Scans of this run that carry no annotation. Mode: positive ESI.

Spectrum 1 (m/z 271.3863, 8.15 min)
95.087 <71>
103.083 <43>
105.113 <70>
116.925 <49>
117.087 <62>
121.111 <59>
125.136 <66>
135.121 <100>
145.963 <38>
149.134 <64>
159.141 <47>
161.153 <21>
173.168 <76>
202.188 <60>
216.205 <54>
219.206 <59>
225.135 <41>
251.162 <54>
251.237 <53>

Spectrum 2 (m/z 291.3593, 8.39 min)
130.992 <16>
137.098 <4>
143.154 <2>
160.132 <100>
185.126 <13>
213.777 <10>
235.048 <13>
247.244 <8>
248.968 <13>
289.121 <33>
289.161 <8>

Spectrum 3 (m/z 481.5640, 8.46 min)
143.928 <54>
227.132 <71>
262.170 <100>
286.174 <64>
302.248 <21>
326.165 <38>
340.327 <54>
358.944 <38>
369.221 <74>
423.289 <61>
438.164 <61>
439.268 <46>
442.268 <56>
443.315 <31>
463.332 <62>
467.943 <80>
468.003 <25>
478.348 <61>
479.339 <79>

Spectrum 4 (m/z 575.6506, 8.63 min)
134.998 <56>
181.130 <49>
236.105 <62>
247.218 <60>
270.965 <60>
273.170 <94>
316.156 <47>
320.188 <48>
354.015 <53>
377.210 <64>
405.973 <55>
416.273 <61>
459.310 <56>
484.925 <68>
489.339 <65>
509.828 <49>
510.346 <66>
517.409 <73>
531.952 <62>
546.721 <51>
572.829 <62>
572.931 <74>
573.304 <53>
573.394 <100>
573.470 <55>
573.921 <55>
574.111 <70>
575.652 <53>

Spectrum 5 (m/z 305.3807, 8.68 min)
80.980 <62>
124.022 <12>
221.130 <83>
303.122 <100>

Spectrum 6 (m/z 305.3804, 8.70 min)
207.909 <88>
232.092 <100>
233.221 <67>
263.135 <73>
297.730 <81>
303.102 <65>
303.145 <42>
303.228 <54>

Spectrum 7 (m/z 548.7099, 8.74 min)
116.059 <55>
119.874 <64>
187.070 <76>
247.910 <60>
251.220 <55>
255.150 <57>
271.152 <50>
274.188 <55>
295.232 <62>
296.910 <76>
313.057 <59>
343.105 <57>
343.938 <47>
365.199 <57>
381.279 <79>
389.321 <84>
411.779 <57>
413.261 <69>
460.386 <100>
478.723 <55>
479.268 <64>
493.234 <67>
505.797 <81>
511.271 <74>
537.622 <71>
545.368 <78>
545.406 <55>
546.382 <57>

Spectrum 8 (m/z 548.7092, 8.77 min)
135.010 <95>
198.050 <49>
207.109 <64>
255.935 <77>
271.155 <59>
272.201 <93>
282.952 <61>
293.754 <56>
294.204 <100>
301.215 <84>
314.996 <84>
316.000 <61>
320.854 <56>
324.991 <89>
347.175 <59>
378.007 <67>
390.873 <69>
394.446 <54>
397.157 <67>
403.236 <54>
412.410 <51>
431.935 <66>
466.237 <72>
524.544 <52>
545.243 <67>
545.508 <66>
546.605 <64>
546.829 <74>

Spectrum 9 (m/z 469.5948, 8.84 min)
135.005 <49>
178.113 <28>
208.210 <34>
216.113 <32>
246.124 <49>
257.912 <19>
265.966 <100>
268.957 <32>
294.907 <43>
306.086 <41>
315.003 <39>
316.010 <58>
330.690 <23>
349.752 <32>
368.923 <21>
378.706 <49>
414.792 <30>
428.278 <39>
434.950 <32>
440.240 <56>
451.458 <25>
464.922 <41>
465.686 <20>
466.519 <33>
467.262 <42>
467.353 <36>
467.418 <76>
467.990 <32>

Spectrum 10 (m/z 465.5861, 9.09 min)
97.096 <81>
128.984 <53>
177.114 <53>
179.791 <63>
244.998 <68>
260.950 <52>
269.698 <37>
270.981 <84>
309.202 <53>
327.202 <100>
329.009 <68>
330.010 <68>
370.951 <34>
377.316 <47>
401.836 <52>
420.199 <63>
422.351 <58>
423.509 <44>
463.174 <100>
463.297 <53>
463.353 <45>
463.754 <32>
463.789 <89>

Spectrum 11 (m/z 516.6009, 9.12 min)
97.051 <71>
135.001 <74>
158.956 <64>
175.128 <58>
226.949 <65>
231.101 <62>
247.008 <52>
251.270 <97>
314.993 <62>
358.192 <67>
378.329 <50>
381.294 <56>
381.972 <52>
382.287 <50>
382.937 <52>
400.476 <53>
450.983 <64>
469.870 <55>
476.137 <52>
478.345 <67>
481.457 <76>
513.280 <59>
513.312 <56>
513.405 <100>
514.358 <52>
514.412 <65>
514.948 <70>

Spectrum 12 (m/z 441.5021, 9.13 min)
109.062 <70>
226.943 <83>
288.733 <64>
305.173 <75>
308.901 <57>
315.143 <62>
342.793 <100>
348.341 <77>
371.816 <85>
383.299 <53>
439.232 <70>

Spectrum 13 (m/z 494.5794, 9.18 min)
135.002 <100>
198.047 <44>
270.316 <56>
270.974 <44>
274.065 <40>
278.925 <73>
318.799 <46>
359.029 <36>
362.938 <58>
430.903 <44>
433.194 <44>
454.323 <52>
457.412 <40>
461.951 <49>
468.742 <43>
491.198 <39>
491.257 <39>
492.135 <44>
492.291 <79>
492.413 <52>
492.444 <46>
492.797 <68>

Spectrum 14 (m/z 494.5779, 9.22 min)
112.977 <65>
134.135 <68>
135.028 <78>
207.062 <65>
260.119 <57>
271.261 <83>
272.941 <68>
288.006 <75>
315.050 <50>
316.056 <55>
359.089 <52>
362.996 <50>
395.236 <48>
424.243 <70>
426.073 <77>
434.332 <57>
437.306 <57>
451.443 <75>
452.446 <78>
454.365 <100>
455.129 <60>
455.379 <53>
459.350 <67>
475.015 <52>
480.495 <53>
492.226 <48>
492.335 <53>
492.447 <82>

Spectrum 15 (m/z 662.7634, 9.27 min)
191.103 <62>
271.069 <51>
303.212 <71>
315.116 <56>
326.005 <67>
336.115 <65>
339.102 <54>
353.336 <74>
371.372 <51>
491.548 <54>
493.417 <56>
526.179 <53>
528.076 <57>
592.643 <74>
592.688 <86>
593.166 <54>
593.705 <76>
616.176 <57>
634.676 <61>
641.831 <65>
643.607 <78>
644.314 <67>
659.700 <100>
660.169 <79>
660.213 <76>
660.550 <56>
660.617 <51>

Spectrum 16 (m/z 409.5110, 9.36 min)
135.023 <100>
194.063 <56>
216.959 <63>
226.003 <37>
260.996 <34>
271.024 <81>
272.025 <43>
275.016 <35>
284.962 <36>
297.047 <57>
305.029 <39>
330.393 <74>
341.054 <54>
342.040 <56>
369.251 <36>
370.759 <7>
371.365 <65>
375.742 <39>
405.830 <29>
407.114 <49>
407.263 <39>
407.311 <30>
407.399 <51>

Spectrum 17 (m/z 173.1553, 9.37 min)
134.116 <94>
145.116 <100>
160.140 <92>
171.089 <63>

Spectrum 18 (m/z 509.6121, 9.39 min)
129.993 <39>
135.004 <74>
206.259 <33>
248.213 <46>
250.246 <40>
264.261 <43>
294.257 <36>
306.869 <45>
315.002 <44>
351.207 <32>
370.924 <39>
371.426 <65>
373.215 <41>
381.292 <36>
382.338 <50>
391.096 <43>
416.922 <37>
425.227 <46>
454.494 <38>
465.345 <40>
474.802 <50>
477.790 <33>
495.700 <50>
507.304 <53>
507.334 <100>
507.416 <36>
507.801 <36>
508.102 <48>

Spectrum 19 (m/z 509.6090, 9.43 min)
97.115 <42>
97.932 <43>
135.002 <44>
159.097 <33>
172.003 <41>
262.257 <54>
270.970 <44>
318.939 <35>
338.677 <33>
349.083 <44>
351.164 <34>
371.063 <32>
372.291 <34>
381.302 <44>
390.999 <36>
395.818 <34>
412.094 <48>
426.349 <39>
478.462 <32>
482.002 <35>
484.285 <62>
490.458 <41>
492.482 <44>
496.247 <47>
498.448 <39>
506.481 <44>
507.189 <45>
507.318 <100>

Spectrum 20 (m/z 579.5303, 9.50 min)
142.938 <13>
145.139 <6>
150.979 <8>
164.919 <100>
166.921 <5>
172.941 <7>
210.927 <21>
224.915 <7>
236.245 <6>
255.156 <7>
309.987 <6>
313.300 <7>
370.346 <8>
371.354 <5>
373.159 <6>
509.419 <6>
511.281 <30>
514.308 <6>
525.455 <6>
544.532 <6>
546.549 <6>
563.475 <5>
564.941 <12>
575.413 <7>
575.619 <6>
576.884 <7>
577.380 <7>
577.490 <8>

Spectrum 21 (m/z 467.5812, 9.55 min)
130.904 <28>
258.714 <65>
269.129 <46>
270.967 <80>
287.113 <55>
294.951 <64>
313.309 <52>
330.147 <58>
346.273 <38>
358.151 <42>
359.022 <41>
401.964 <43>
408.421 <36>
421.848 <38>
431.399 <43>
437.280 <56>
439.834 <55>
461.362 <30>
463.296 <32>
465.158 <70>
465.225 <46>
465.372 <100>
466.050 <39>

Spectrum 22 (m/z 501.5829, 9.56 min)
158.966 <45>
173.077 <29>
226.954 <63>
299.148 <21>
303.109 <35>
333.114 <31>
356.951 <30>
362.930 <40>
363.359 <28>
367.975 <24>
430.895 <23>
432.909 <27>
434.231 <33>
437.240 <46>
458.940 <44>
461.815 <24>
498.660 <30>
499.249 <41>
499.313 <43>
499.360 <100>
499.611 <22>
499.798 <37>

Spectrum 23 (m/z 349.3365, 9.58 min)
160.137 <44>
172.959 <49>
248.846 <25>
251.976 <52>
271.117 <36>
274.947 <47>
309.117 <10>
316.773 <45>
347.076 <36>
347.145 <42>
347.169 <100>
347.662 <47>

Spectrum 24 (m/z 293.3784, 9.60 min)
102.090 <23>
106.062 <16>
135.006 <18>
145.985 <9>
158.961 <16>
160.132 <100>
161.132 <14>
161.138 <20>
211.963 <17>
212.058 <16>
226.954 <18>
228.141 <5>
235.128 <10>
252.136 <12>
273.217 <16>
291.161 <14>

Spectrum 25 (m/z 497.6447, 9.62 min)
82.998 <16>
133.077 <34>
158.960 <8>
207.023 <52>
226.948 <100>
311.998 <26>
356.940 <35>
421.354 <28>
427.232 <21>
431.863 <34>
453.362 <23>
453.790 <42>
455.080 <31>
476.947 <23>
479.828 <28>
480.486 <33>
494.554 <31>
494.837 <43>
495.160 <23>
495.253 <59>
495.274 <22>
495.285 <28>
495.346 <50>
495.571 <35>
495.891 <26>

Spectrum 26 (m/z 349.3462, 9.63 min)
239.120 <9>
283.150 <19>
309.213 <75>
327.888 <58>
334.169 <100>
347.087 <89>
347.133 <75>
347.172 <100>

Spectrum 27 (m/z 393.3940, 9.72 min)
190.907 <63>
234.084 <43>
238.928 <80>
242.187 <45>
256.960 <73>
347.317 <50>
358.230 <55>
391.126 <100>

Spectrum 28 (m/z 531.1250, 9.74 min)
132.990 <33>
142.930 <30>
191.047 <30>
239.249 <45>
287.957 <31>
309.321 <36>
310.000 <29>
315.013 <44>
315.964 <36>
324.889 <35>
352.891 <31>
354.017 <32>
363.164 <43>
379.166 <36>
379.907 <36>
396.846 <29>
397.092 <36>
403.242 <35>
426.380 <42>
486.041 <36>
512.284 <44>
527.969 <31>
528.444 <57>
528.874 <42>
529.254 <52>
529.299 <74>
529.373 <100>
529.429 <40>

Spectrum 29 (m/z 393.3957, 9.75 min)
107.974 <96>
226.949 <79>
256.961 <94>
284.728 <51>
297.789 <11>
300.813 <100>
391.151 <85>
391.219 <79>
391.277 <89>
391.355 <74>

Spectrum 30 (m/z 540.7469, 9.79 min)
131.968 <20>
135.000 <17>
193.195 <18>
221.967 <15>
233.175 <27>
250.248 <39>
251.165 <20>
251.249 <40>
265.962 <17>
270.980 <95>
285.133 <27>
287.959 <23>
336.978 <18>
338.951 <15>
364.000 <21>
384.827 <20>
406.949 <19>
476.484 <16>
493.490 <17>
504.466 <20>
504.501 <16>
522.488 <100>
522.895 <25>
523.488 <46>
538.221 <23>
538.268 <23>
538.674 <18>
539.233 <16>

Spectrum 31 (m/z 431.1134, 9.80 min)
158.959 <51>
226.853 <14>
226.948 <100>
237.758 <5>
256.960 <13>
262.995 <23>
265.956 <8>
294.938 <13>
313.301 <13>
361.740 <9>
362.917 <36>
362.949 <16>
362.990 <25>
388.843 <13>
429.157 <13>
429.209 <19>
429.247 <5>
429.316 <41>
429.359 <32>
429.392 <17>

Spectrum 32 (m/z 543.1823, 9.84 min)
135.002 <100>
157.036 <22>
200.060 <17>
238.250 <20>
259.907 <18>
261.143 <18>
268.252 <21>
268.976 <17>
269.956 <27>
270.975 <51>
271.984 <21>
336.924 <23>
338.962 <18>
343.221 <21>
362.821 <16>
362.916 <24>
387.162 <22>
406.953 <24>
440.097 <24>
458.945 <28>
488.329 <15>
505.481 <15>
523.274 <17>
536.060 <16>
540.336 <16>
540.510 <18>
541.302 <24>
541.408 <19>

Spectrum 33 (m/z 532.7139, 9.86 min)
184.883 <17>
217.101 <17>
219.066 <22>
223.126 <21>
226.950 <27>
245.117 <21>
259.131 <26>
264.932 <24>
268.960 <17>
270.237 <20>
270.969 <25>
271.240 <19>
317.008 <25>
330.980 <16>
393.919 <20>
464.908 <21>
467.946 <23>
479.244 <23>
485.348 <19>
511.264 <16>
529.003 <18>
529.321 <40>
529.380 <23>
529.823 <23>
530.308 <21>
530.377 <100>
530.871 <63>
530.925 <26>

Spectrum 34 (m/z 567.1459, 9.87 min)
122.975 <19>
123.036 <13>
158.974 <19>
219.055 <14>
226.951 <35>
263.254 <21>
270.974 <15>
294.941 <19>
331.211 <13>
336.925 <14>
338.970 <13>
362.922 <31>
414.828 <21>
425.317 <14>
427.026 <15>
430.910 <100>
443.330 <19>
527.263 <15>
543.787 <18>
563.500 <16>
564.367 <17>
565.137 <15>
565.190 <13>
565.232 <18>
565.327 <14>
565.384 <37>
565.459 <12>
565.498 <15>

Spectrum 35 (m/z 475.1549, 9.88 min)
116.926 <3>
135.004 <6>
200.951 <17>
202.981 <9>
203.020 <17>
270.065 <12>
270.976 <100>
271.981 <29>
275.032 <7>
338.022 <15>
341.010 <10>
406.950 <10>
471.267 <9>
473.260 <11>
473.316 <12>
473.348 <30>

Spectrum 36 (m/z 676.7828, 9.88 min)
132.985 <40>
135.005 <38>
226.950 <54>
242.923 <37>
265.967 <39>
268.974 <33>
270.975 <100>
281.110 <39>
309.994 <34>
315.028 <36>
342.050 <31>
362.923 <35>
430.908 <36>
474.972 <32>
503.314 <31>
542.937 <49>
603.389 <32>
611.971 <35>
631.927 <31>
640.493 <38>
642.011 <32>
653.751 <34>
656.399 <36>
657.771 <44>
669.510 <34>
673.426 <49>
674.520 <32>
675.013 <54>

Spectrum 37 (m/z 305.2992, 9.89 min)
174.080 <32>
175.000 <35>
181.945 <42>
189.201 <35>
225.152 <38>
247.137 <43>
303.105 <100>
303.129 <64>

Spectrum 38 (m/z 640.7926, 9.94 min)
173.156 <48>
227.951 <49>
270.976 <54>
273.031 <50>
275.895 <55>
283.285 <55>
294.930 <50>
309.982 <48>
310.006 <71>
504.935 <55>
546.814 <60>
572.395 <60>
575.461 <49>
591.935 <49>
594.552 <54>
621.031 <59>
624.631 <72>
627.001 <56>
637.451 <95>
638.412 <100>
638.447 <50>
638.484 <54>
638.749 <62>
638.930 <50>
639.091 <50>

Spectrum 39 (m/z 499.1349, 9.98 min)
110.890 <4>
147.000 <26>
198.180 <21>
226.951 <65>
241.206 <14>
278.257 <3>
289.792 <23>
320.862 <21>
345.025 <31>
351.322 <18>
359.096 <9>
362.927 <100>
362.956 <32>
430.919 <44>
431.055 <16>
431.335 <19>
433.060 <18>
440.233 <16>
452.369 <15>
458.942 <28>
463.221 <23>
495.255 <21>
496.198 <22>
497.063 <20>
497.244 <19>
497.308 <32>
497.372 <28>

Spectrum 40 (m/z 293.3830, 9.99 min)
83.099 <29>
112.111 <28>
142.122 <26>
156.990 <25>
158.962 <39>
160.135 <100>
161.137 <39>
162.138 <33>
206.959 <9>
226.950 <28>
291.150 <26>
291.230 <33>

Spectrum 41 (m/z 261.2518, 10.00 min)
85.040 <100>
123.940 <73>
135.004 <73>
139.844 <100>
155.962 <98>
259.072 <73>

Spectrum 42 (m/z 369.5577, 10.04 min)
79.886 <12>
125.132 <39>
129.990 <31>
145.097 <33>
167.059 <55>
235.244 <42>
247.234 <31>
257.213 <36>
283.253 <31>
285.989 <27>
320.857 <32>
321.053 <39>
324.037 <26>
324.326 <100>
324.363 <47>
325.330 <36>
345.207 <24>
355.063 <26>
367.151 <46>
367.332 <31>
367.372 <31>

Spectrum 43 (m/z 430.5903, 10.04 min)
226.944 <44>
243.047 <41>
309.274 <100>
310.271 <47>
311.288 <71>
324.338 <38>
325.959 <37>
336.903 <28>
367.284 <41>
371.180 <20>
374.107 <36>
388.146 <47>
405.226 <43>
427.214 <39>
427.379 <15>
428.376 <75>

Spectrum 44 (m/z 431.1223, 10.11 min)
86.973 <33>
137.997 <5>
158.962 <26>
226.038 <28>
226.949 <100>
226.987 <29>
227.131 <16>
227.953 <32>
228.059 <21>
248.025 <26>
294.939 <38>
363.926 <9>
371.849 <8>
397.248 <38>
428.311 <33>
429.159 <22>
429.223 <20>
429.312 <26>

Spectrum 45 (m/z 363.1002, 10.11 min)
92.996 <10>
99.045 <26>
158.963 <100>
191.064 <26>
224.936 <23>
226.945 <30>
226.996 <8>
342.306 <22>
361.195 <28>

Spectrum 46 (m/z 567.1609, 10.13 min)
81.898 <32>
120.002 <21>
136.019 <21>
158.961 <34>
184.897 <26>
226.946 <100>
281.244 <21>
284.007 <25>
294.757 <20>
294.940 <31>
316.198 <15>
323.965 <21>
342.105 <17>
362.920 <35>
363.925 <18>
366.930 <21>
430.925 <59>
431.907 <25>
432.917 <19>
465.357 <22>
488.877 <20>
498.902 <16>
523.013 <16>
528.269 <20>
564.047 <48>
564.359 <24>
564.463 <22>
565.385 <21>

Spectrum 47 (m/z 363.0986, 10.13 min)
90.978 <8>
136.919 <12>
158.960 <24>
159.049 <3>
177.187 <12>
225.837 <3>
226.861 <2>
226.948 <100>
227.007 <8>
227.955 <13>
305.123 <2>
361.104 <10>
361.159 <11>
361.237 <15>

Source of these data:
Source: Homo sapiens
Instrument: maXis
Study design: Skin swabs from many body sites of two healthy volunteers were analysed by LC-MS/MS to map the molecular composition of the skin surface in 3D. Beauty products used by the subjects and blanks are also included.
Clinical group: healthy
Method: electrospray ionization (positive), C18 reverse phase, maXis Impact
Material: skin swab
Extract: ethanol-water (1:1)
Dataset: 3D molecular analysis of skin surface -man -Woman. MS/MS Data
